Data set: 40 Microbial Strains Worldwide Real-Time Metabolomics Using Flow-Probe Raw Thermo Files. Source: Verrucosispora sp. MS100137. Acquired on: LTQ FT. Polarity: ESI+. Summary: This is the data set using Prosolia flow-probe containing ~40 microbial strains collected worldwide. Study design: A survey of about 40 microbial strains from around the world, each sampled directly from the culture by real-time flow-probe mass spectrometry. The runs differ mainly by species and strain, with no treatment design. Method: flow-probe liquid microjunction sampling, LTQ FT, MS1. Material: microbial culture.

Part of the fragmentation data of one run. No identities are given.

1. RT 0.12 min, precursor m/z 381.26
+++, > 30 %: 364.04 363.10 362.13 334.39 321.01 235.03. ++, 10–30 %: 351.95 351.02 338.94 338.09 322.11 320.02 308.41 190.97.

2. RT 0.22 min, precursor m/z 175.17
+++, > 30 %: 157.93 156.91 115.85 59.72. ++, 10–30 %: 129.90. +, ≤ 10 %: 158.96 113.88.

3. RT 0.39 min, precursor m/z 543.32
+++, > 30 %: 525.18 524.19 522.70 521.84 513.23 512.46 511.79 498.08 483.98 483.02 482.06 453.08 422.89. ++, 10–30 %: 526.21.

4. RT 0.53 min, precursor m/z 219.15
+++, > 30 %: 158.81. ++, 10–30 %: 200.85 188.79 176.70. +, ≤ 10 %: 209.72 203.95 201.95 197.95 197.30 190.88.

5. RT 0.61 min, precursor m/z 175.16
+++, > 30 %: 157.94 156.93 115.87 59.74. ++, 10–30 %: 129.91. +, ≤ 10 %: 158.93.

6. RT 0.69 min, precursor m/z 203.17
+++, > 30 %: 184.87 142.86. ++, 10–30 %: 180.76 172.82 171.91 160.85. +, ≤ 10 %: 202.90 193.89 192.98 190.97 185.95 183.96 181.69 174.91.

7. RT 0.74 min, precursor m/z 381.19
+++, > 30 %: 372.16 371.06 363.05 362.15 351.78 350.92 350.05 335.97 320.98 319.99. ++, 10–30 %: 360.76 359.82 358.88 289.98.

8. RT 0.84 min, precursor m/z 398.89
+++, > 30 %: 390.25 382.14 381.08 380.08 369.26 368.54 367.82 355.00 339.00. ++, 10–30 %: 388.95 356.98 356.17 353.89 338.06.

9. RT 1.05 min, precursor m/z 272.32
+++, > 30 %: 262.96 242.00 190.97. ++, 10–30 %: 263.67 254.01 181.93. +, ≤ 10 %: 254.92 250.76 242.74 233.02 226.98 212.98 199.76 191.55.

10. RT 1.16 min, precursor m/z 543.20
+++, > 30 %: 526.13 525.03 513.08 511.98 483.08 482.04 452.99 422.97 381.02. ++, 10–30 %: 523.77 498.85 498.11 484.10 481.25.

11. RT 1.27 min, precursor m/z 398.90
+++, > 30 %: 389.87 382.13 381.12 380.18 369.45 368.61 338.93 338.02 278.88. ++, 10–30 %: 389.11 356.92 355.07 353.95 309.02.

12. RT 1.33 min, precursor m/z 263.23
+++, > 30 %: 254.87 253.98 245.01 181.93. ++, 10–30 %: 245.97 233.88 232.96 204.92 202.93 190.77 182.86. +, ≤ 10 %: 232.36 226.99 224.12.

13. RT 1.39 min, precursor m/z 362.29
+++, > 30 %: 353.05 280.98 272.05. ++, 10–30 %: 344.06 332.13 281.68. +, ≤ 10 %: 353.65 345.10 343.13 333.01 331.61 331.09 301.93 272.70.

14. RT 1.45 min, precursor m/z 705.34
+++, > 30 %: 687.20 686.28 645.09 644.02 564.46 563.43 543.01 533.04 525.06 422.98. ++, 10–30 %: 688.28 685.60 674.96 673.84.

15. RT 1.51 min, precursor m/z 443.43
+++, > 30 %: 434.09 362.06 353.06 272.06. ++, 10–30 %: 413.90 413.02 362.77. +, ≤ 10 %: 434.90 425.07 424.01 399.10 382.98 382.00 353.72.

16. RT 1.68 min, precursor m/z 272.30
+++, > 30 %: 263.04 241.94 190.97. ++, 10–30 %: 263.80 254.86 254.00 226.97 181.95. +, ≤ 10 %: 253.05 242.76 212.87 211.95 199.70 191.57.

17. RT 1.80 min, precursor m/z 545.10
+++, > 30 %: 528.24 527.10 526.10 514.94 513.99 485.02 484.08 454.54 365.07. ++, 10–30 %: 483.36 463.89 463.13 455.25 453.80.

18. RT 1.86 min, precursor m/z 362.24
+++, > 30 %: 353.03 281.03 272.02. ++, 10–30 %: 344.07 343.12 331.99. +, ≤ 10 %: 353.65 352.05 345.05 331.06 303.02 301.01 281.64 272.78.

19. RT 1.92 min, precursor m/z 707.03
+++, > 30 %: 365.08. ++, 10–30 %: 689.34 688.32 687.33. +, ≤ 10 %: 671.37 647.09 646.06 645.02 565.52 564.47 543.15 535.09 422.99 375.32.

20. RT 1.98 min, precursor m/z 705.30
+++, > 30 %: 688.25 687.29 686.35 685.49 644.99 643.84 564.48 563.47 543.03 533.16 525.14 422.98. ++, 10–30 %: 673.71 645.96.

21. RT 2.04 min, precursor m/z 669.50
+++, > 30 %: 651.27 397.26 379.27. ++, 10–30 %: 652.25 650.15 588.12 507.12 380.27 361.29 311.27. +, ≤ 10 %: 609.98 608.99 579.30 398.33.

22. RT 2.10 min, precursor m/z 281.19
+++, > 30 %: 272.02 264.94 263.01 250.99 220.87 199.86. ++, 10–30 %: 265.96 264.03 262.08 190.95 103.89. +, ≤ 10 %: 272.54 236.11 200.53.

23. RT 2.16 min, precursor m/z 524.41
+++, > 30 %: 443.12 434.13 353.10. ++, 10–30 %: 515.15 507.22 506.28 505.23 494.03 464.97 464.03 463.07 443.94 434.97 353.78.

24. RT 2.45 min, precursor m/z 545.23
+++, > 30 %: 528.19 527.16 526.08 515.39 514.63 513.91 500.09 485.99 485.06 484.06 462.96 455.21 453.94 365.09.

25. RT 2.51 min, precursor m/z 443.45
+++, > 30 %: 434.13 362.06 353.04 272.03. ++, 10–30 %: 425.11 424.15 413.14 399.11 382.93 362.79. +, ≤ 10 %: 426.14 412.25 353.69 280.91.

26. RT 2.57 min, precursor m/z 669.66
+++, > 30 %: 651.24 397.24 379.23. ++, 10–30 %: 652.27 650.17 588.27 509.11 398.24 380.24 361.37. +, ≤ 10 %: 609.95 608.19 579.10 311.38.

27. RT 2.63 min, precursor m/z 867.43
+++, > 30 %: 849.14 848.29 847.62 807.01 805.91 705.10 695.93 695.06 687.13 585.10 525.07 524.15. ++, 10–30 %: 808.11 776.77.

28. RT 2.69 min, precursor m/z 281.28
+++, > 30 %: 272.01 264.99 251.00 199.98. ++, 10–30 %: 272.69 266.00 263.99 262.96 251.79 220.89 190.95 103.87. +, ≤ 10 %: 200.55 178.83.

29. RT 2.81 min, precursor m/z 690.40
+++, > 30 %: 629.15 527.12 509.13. ++, 10–30 %: 671.22 630.08 528.13 510.14 365.08 347.09. +, ≤ 10 %: 672.28 549.52 529.13 511.13 366.08.

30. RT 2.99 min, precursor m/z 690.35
+++, > 30 %: 629.16 527.14 509.14. ++, 10–30 %: 671.15 630.16 528.13 510.14 365.10 347.09. +, ≤ 10 %: 672.18 549.42 529.14 511.15 407.05.

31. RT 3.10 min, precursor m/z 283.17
+++, > 30 %: 266.96 266.00 264.98 264.07. ++, 10–30 %: 273.78 272.97 268.06 253.81 252.92 251.98 237.01 222.96 192.01 152.01.

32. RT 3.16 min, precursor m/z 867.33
+++, > 30 %: 848.98 848.21 847.45 808.02 807.02 705.12 695.85 695.06 687.17 585.07 525.01. ++, 10–30 %: 849.54 805.92 524.16.

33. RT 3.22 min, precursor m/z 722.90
+++, > 30 %: 705.17 704.32 703.48 691.99 686.05 662.94 661.55 633.02 603.03 560.92 543.05 440.92. ++, 10–30 %: 581.51 550.55.

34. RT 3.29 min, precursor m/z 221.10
+++, > 30 %: 202.89 201.92 190.87 189.90. ++, 10–30 %: 211.96 206.97 206.07 204.00 193.03 191.96 176.93 175.03 162.90 72.85.

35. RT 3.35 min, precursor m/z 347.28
+++, > 30 %: 329.99 329.00 328.09 316.89 286.93 264.98 184.86. ++, 10–30 %: 338.39 337.13 317.96 316.05 303.92 286.03 135.96.

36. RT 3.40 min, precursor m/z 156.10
+++, > 30 %: 111.81 109.87. ++, 10–30 %: 137.82. +, ≤ 10 %: 146.00 138.79 136.82 128.85 127.95 126.84 114.87 112.88 110.88 96.75 94.79.

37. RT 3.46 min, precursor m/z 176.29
+++, > 30 %: 157.95 156.96 115.87 59.79. ++, 10–30 %: 158.95 148.83 129.93. +, ≤ 10 %: 159.94 130.91 116.95 113.91.

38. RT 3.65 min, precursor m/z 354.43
+++, > 30 %: 272.88 272.12 263.81 263.03. ++, 10–30 %: 345.20 344.58 344.03 337.06 336.09 323.57 273.80. +, ≤ 10 %: 335.18 324.14 293.98.

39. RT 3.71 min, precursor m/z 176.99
+++, > 30 %: 158.91 157.96 148.82. ++, 10–30 %: 159.85. +, ≤ 10 %: 149.85 143.84 132.96 130.92 120.86 118.84 116.82 115.96 60.84 59.84.

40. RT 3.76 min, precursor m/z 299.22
+++, > 30 %: 282.08 280.99 280.03 238.85. ++, 10–30 %: 289.57 277.75 271.03 269.91 268.77 256.01 255.05 254.06 243.19 209.01.

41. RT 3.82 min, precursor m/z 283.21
+++, > 30 %: 273.85 273.06 267.07 265.96 264.94 253.02. ++, 10–30 %: 264.04 261.68 253.96 252.02 222.95 192.92 192.01 152.00.

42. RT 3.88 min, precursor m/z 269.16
+++, > 30 %: 253.92 252.88 251.95 250.97 249.95 136.95. ++, 10–30 %: 259.85 254.99 241.00 239.94 238.82 237.93 225.98 211.05.

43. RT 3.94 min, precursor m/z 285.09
+++, > 30 %: 268.90 151.91. ++, 10–30 %: 268.05 266.99 266.04 254.88 254.01 224.87 152.90. +, ≤ 10 %: 276.05 257.04 242.95 240.01 238.93.

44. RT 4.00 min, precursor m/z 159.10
+++, > 30 %: 98.77. ++, 10–30 %: 140.83 130.79 114.86. +, ≤ 10 %: 141.83 139.94 131.93 129.84 117.83 116.87 115.90 113.84 112.85 111.90.

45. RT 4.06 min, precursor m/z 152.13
+++, > 30 %: 135.93 134.86 119.74. ++, 10–30 %: 142.85 137.87 133.82 130.74 124.92 123.92 122.94 109.85. +, ≤ 10 %: 132.98 120.86 108.93.

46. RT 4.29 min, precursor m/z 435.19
+++, > 30 %: 353.90 353.09 344.08. ++, 10–30 %: 425.91 425.07 418.21 417.07 416.10 404.09 398.84 344.93 338.76 272.05. +, ≤ 10 %: 374.01.

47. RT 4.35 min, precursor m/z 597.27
+++, > 30 %: 579.21 515.98 515.18 506.28 434.16 426.08. ++, 10–30 %: 580.21 578.08 566.93 560.83 507.16 435.02 417.07 337.23.

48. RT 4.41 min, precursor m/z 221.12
+++, > 30 %: 203.91 202.91 201.94 192.98 191.84 190.77 189.88 174.88. ++, 10–30 %: 210.90 206.88 205.08 176.96 176.00 162.83.

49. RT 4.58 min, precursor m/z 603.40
+++, > 30 %: 585.14 584.13 543.00 513.04. ++, 10–30 %: 586.20 573.92 571.93 566.95 559.17 544.14 541.97 527.16 483.09 441.02.

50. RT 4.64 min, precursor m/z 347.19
+++, > 30 %: 337.05 330.01 329.00 328.02 316.97 287.02 265.02 184.90. ++, 10–30 %: 317.97 316.00 303.96 302.05 285.90 135.95.

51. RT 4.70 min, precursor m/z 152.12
+++, > 30 %: 135.83 134.84 119.78. ++, 10–30 %: 143.10 133.85 124.88 123.94 122.83 109.91 108.91. +, ≤ 10 %: 137.75 132.93 110.85 94.94.

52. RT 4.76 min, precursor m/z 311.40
+++, > 30 %: 294.12 293.05 135.02. ++, 10–30 %: 295.07 292.13 268.13 265.19 251.07 174.98 149.05 121.01 110.98 106.94 96.96.

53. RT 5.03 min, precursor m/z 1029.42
+++, > 30 %: 1011.33 1010.16 969.14 867.11. ++, 10–30 %: 992.00 970.32 955.49 897.14 868.24 849.22 705.29 687.23. +, ≤ 10 %: 999.66 747.27.

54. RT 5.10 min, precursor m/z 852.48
+++, > 30 %: 791.19 689.14 671.17 527.16. ++, 10–30 %: 833.07 792.22 690.16 672.16 509.13. +, ≤ 10 %: 691.21 569.07 528.22 510.22 347.07.

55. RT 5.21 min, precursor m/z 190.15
+++, > 30 %: 181.88 172.89 171.85 160.81 159.83 146.85 145.87. ++, 10–30 %: 170.91 162.87 158.86 154.92 151.88 132.82 128.92.

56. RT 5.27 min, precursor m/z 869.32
+++, > 30 %: 849.86 808.17 527.09. ++, 10–30 %: 851.60 850.78 809.16 706.21 697.17. +, ≤ 10 %: 824.28 778.66 707.19 697.84 586.10 585.20.

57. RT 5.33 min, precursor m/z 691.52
+++, > 30 %: 630.13 550.35 549.39 528.14 527.14 510.13. ++, 10–30 %: 673.28 672.21 631.19 529.19 511.13 509.16 366.11 365.07.

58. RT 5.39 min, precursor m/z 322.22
+++, > 30 %: 305.09 303.98 303.02 291.87 278.79 261.91 260.89 189.88. ++, 10–30 %: 306.12 293.13 290.96 277.99 277.02 262.99.

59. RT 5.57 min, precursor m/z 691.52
+++, > 30 %: 630.18 549.40 528.15 527.14 510.14. ++, 10–30 %: 673.33 672.18 631.24 550.41 529.15 511.13 509.15 366.14 365.07.

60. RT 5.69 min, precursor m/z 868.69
+++, > 30 %: 850.31 849.04 808.24 807.16 705.10 697.03 696.00 687.17 585.21 543.15. ++, 10–30 %: 849.60 794.16 706.16 525.13.

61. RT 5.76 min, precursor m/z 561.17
+++, > 30 %: 543.11 500.91 470.92 440.86 338.92. ++, 10–30 %: 544.24 541.86 530.97 530.16 515.97 500.05 469.97 423.01 398.86.

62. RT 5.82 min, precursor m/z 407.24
+++, > 30 %: 390.09 389.01 346.94 287.00. ++, 10–30 %: 388.06 377.76 376.00 364.83 347.90 329.00 317.05 244.88. +, ≤ 10 %: 376.54 345.96.

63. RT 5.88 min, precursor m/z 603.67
+++, > 30 %: 586.20 585.08 573.90 544.07 542.90 512.89. ++, 10–30 %: 573.07 566.94 559.19 543.42 527.18 513.88 482.96 440.96.

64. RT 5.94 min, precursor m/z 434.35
+++, > 30 %: 353.06 344.13. ++, 10–30 %: 425.00 415.04 403.96 353.83 344.94 338.78 272.08. +, ≤ 10 %: 416.99 416.08 404.95 398.96 373.97.

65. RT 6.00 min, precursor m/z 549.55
+++, > 30 %: 532.09 531.11 530.07 519.32 518.08 504.08 489.92 488.93 487.97 458.97 430.01 429.00 251.11 207.04.

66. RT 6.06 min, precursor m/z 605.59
+++, > 30 %: 588.22 587.14 586.14 524.15 515.10 443.05 435.05 434.12 353.05. ++, 10–30 %: 575.46 546.08 545.09 524.77 353.65.

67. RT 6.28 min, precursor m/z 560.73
+++, > 30 %: 543.05 542.08 541.17 501.04 470.74 440.96 338.83. ++, 10–30 %: 544.13 530.41 516.13 515.09 500.08 499.19 398.92.

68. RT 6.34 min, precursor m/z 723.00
+++, > 30 %: 706.07 704.91 704.07 663.01 661.93 603.06 561.00 543.00 440.98 381.01. ++, 10–30 %: 692.07 687.01 633.04 591.01.

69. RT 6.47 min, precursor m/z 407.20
+++, > 30 %: 390.02 389.02 388.00 348.01 346.95 286.98. ++, 10–30 %: 377.42 364.92 364.05 363.06 361.99 345.98 328.99 244.99.

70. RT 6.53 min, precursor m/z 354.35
+++, > 30 %: 272.89 272.06 263.02. ++, 10–30 %: 345.00 344.07 337.03 336.08 323.22 263.77. +, ≤ 10 %: 335.07 324.21 309.08 273.90 271.42.

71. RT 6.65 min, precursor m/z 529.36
+++, > 30 %: 510.13 469.11 468.10 366.09 365.08 348.05 347.06. ++, 10–30 %: 511.14 467.15 408.02 367.07 349.06. +, ≤ 10 %: 498.11 438.12.

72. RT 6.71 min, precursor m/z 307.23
+++, > 30 %: 174.85 173.92. ++, 10–30 %: 290.11 288.97 246.90 189.95. +, ≤ 10 %: 288.05 279.06 277.97 276.96 263.07 261.07 245.95 175.96.

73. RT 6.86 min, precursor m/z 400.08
+++, > 30 %: 383.05 382.11 381.07 370.13 368.98 355.03 340.07 339.00 278.91. ++, 10–30 %: 391.39 384.96 370.87 369.53 356.11.

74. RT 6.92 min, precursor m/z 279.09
+++, > 30 %: 260.98 260.06 220.91 218.83 200.96 176.83. ++, 10–30 %: 262.09 251.02 249.95 248.83 242.96 236.86 202.95 103.92.

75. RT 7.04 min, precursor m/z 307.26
+++, > 30 %: 174.85 173.91. ++, 10–30 %: 290.16 289.02 288.20 247.01 189.98. +, ≤ 10 %: 280.09 277.10 263.00 245.99 175.96.

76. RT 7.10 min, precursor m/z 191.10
+++, > 30 %: 181.93 172.88 160.82. ++, 10–30 %: 173.90 171.91 169.66 163.89 162.88 161.78 159.84 154.90 151.90 148.80 145.89.

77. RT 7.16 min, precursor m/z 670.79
+++, > 30 %: 653.29 652.24 651.24 610.03 588.17 509.08 397.33 379.24. ++, 10–30 %: 611.09 589.39 579.32 510.17 507.13 347.18.

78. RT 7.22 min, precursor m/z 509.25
+++, > 30 %: 347.05. ++, 10–30 %: 491.14 348.04. +, ≤ 10 %: 492.15 490.16 479.12 449.04 426.98 345.99 329.00 165.94.

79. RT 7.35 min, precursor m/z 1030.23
+++, > 30 %: 969.17 868.16 867.16. ++, 10–30 %: 1011.16 971.28 970.23 849.15 705.23 687.22. +, ≤ 10 %: 1012.26 869.31 851.23 850.26 706.20.

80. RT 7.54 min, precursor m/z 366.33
+++, > 30 %: 347.05 305.01 202.97. ++, 10–30 %: 348.02 306.01. +, ≤ 10 %: 349.03 335.08 275.01 203.95 184.90.

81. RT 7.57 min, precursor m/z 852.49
+++, > 30 %: 791.18 690.15 689.17 671.21 527.13 509.14. ++, 10–30 %: 792.22 672.21. +, ≤ 10 %: 834.16 833.14 691.27 528.14 510.17 347.06.

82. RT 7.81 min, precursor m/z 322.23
+++, > 30 %: 304.03 303.02 191.89 189.87. ++, 10–30 %: 305.04 293.03 260.86. +, ≤ 10 %: 306.04 294.08 279.04 278.02 190.97 174.96 158.89.

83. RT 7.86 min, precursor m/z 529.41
+++, > 30 %: 510.13 468.10 366.07 365.06 348.06 347.06. ++, 10–30 %: 511.15 469.07 467.14 367.07 349.07. +, ≤ 10 %: 512.20 361.06 360.13.

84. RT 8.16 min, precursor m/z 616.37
+++, > 30 %: 558.16 557.15. ++, 10–30 %: 598.16 556.12. +, ≤ 10 %: 599.16 597.14 586.09 571.09 544.22 543.12.

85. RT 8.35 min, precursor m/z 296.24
+++, > 30 %: 236.96 103.89. ++, 10–30 %: 279.10 278.09 274.83 266.30 265.62. +, ≤ 10 %: 287.31 286.57 280.11 277.11 273.83 267.14 251.15.

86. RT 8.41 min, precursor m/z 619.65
+++, > 30 %: 601.21 600.32 590.10 589.32 588.59 559.98 559.01. ++, 10–30 %: 602.09 596.43 574.91 574.13 558.08 546.03 529.07.

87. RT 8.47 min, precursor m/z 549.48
+++, > 30 %: 533.34 532.10 531.07 530.00 528.00 519.82 518.85 518.02 489.93 488.97 488.04 458.97 458.06 429.01.

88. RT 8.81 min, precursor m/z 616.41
+++, > 30 %: 558.15 557.15. ++, 10–30 %: 598.18. +, ≤ 10 %: 599.18 597.14 556.14 543.14.

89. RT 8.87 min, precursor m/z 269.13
+++, > 30 %: 253.86 252.89. ++, 10–30 %: 254.85 251.97 250.99 249.96. +, ≤ 10 %: 255.82 240.99 238.80 211.01 136.88.

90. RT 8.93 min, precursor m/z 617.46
+++, > 30 %: 558.13 557.10. ++, 10–30 %: 598.15. +, ≤ 10 %: 601.09 600.05 599.16 586.89 571.99 559.17 556.00 544.16 543.07 535.01 446.10.

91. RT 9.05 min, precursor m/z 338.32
+++, > 30 %: 321.04. ++, 10–30 %: 322.04 320.08 293.08. +, ≤ 10 %: 319.07 278.07 192.93.
